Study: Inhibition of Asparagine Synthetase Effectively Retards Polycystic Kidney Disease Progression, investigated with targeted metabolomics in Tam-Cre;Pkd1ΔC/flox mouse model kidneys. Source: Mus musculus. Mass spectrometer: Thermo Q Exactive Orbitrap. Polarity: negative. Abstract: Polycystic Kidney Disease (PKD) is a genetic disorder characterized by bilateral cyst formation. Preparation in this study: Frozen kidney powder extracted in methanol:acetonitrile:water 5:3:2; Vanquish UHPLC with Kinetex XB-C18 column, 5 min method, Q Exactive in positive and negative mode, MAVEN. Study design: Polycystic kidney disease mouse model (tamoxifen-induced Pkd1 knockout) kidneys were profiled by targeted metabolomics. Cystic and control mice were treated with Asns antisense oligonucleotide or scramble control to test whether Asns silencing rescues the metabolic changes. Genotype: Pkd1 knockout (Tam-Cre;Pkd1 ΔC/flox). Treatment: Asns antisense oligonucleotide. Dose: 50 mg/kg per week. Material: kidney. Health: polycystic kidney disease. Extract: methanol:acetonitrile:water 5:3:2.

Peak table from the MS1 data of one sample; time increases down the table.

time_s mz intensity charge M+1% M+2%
39 273.083 2.7e5 - - -
39 820.291 2.1e5 - - -
39 131.035 2.0e5 - - -
39 443.145 2.0e5 - - -
39 91.004 1.9e5 - - -
39 115.076 1.8e5 - - -
39 174.088 1.3e5 - - -
39 201.071 1.1e5 - - -
39 206.049 9.5e4 - - -
40 220.119 6.5e5 - - -
40 396.128 5.9e5 - - -
40 235.082 5.8e5 - - -
40 438.175 5.2e5 - - -
40 300.130 5.1e5 - - -
40 119.035 4.6e5 - - -
40 285.113 4.4e5 - - -
40 498.196 4.1e5 - - -
40 241.093 3.9e5 - - -
40 410.127 3.6e5 - - -
40 290.092 3.5e5 - - -
40 146.082 3.2e5 - - -
40 423.030 3.2e5 - - -
40 270.119 2.6e5 - - -
40 97.041 2.5e5 - - -
40 755.295 2.4e5 - - -
40 206.103 2.3e5 - - -
40 177.041 2.1e5 - - -
40 280.997 2.1e5 - - -
40 477.222 1.8e5 - - -
40 298.114 1.7e5 - - -
40 143.035 1.7e5 - - -
40 106.041 1.5e5 - - -
40 174.077 4.3e5 - - -
40 318.131 3.6e5 - - -
40 151.061 2.8e5 - - -
40 156.103 2.4e5 - - -
40 279.049 2.1e5 - - -
40 162.077 1.9e5 - - -
40 322.090 1.2e5 - - -
40 147.066 1.1e5 - - -
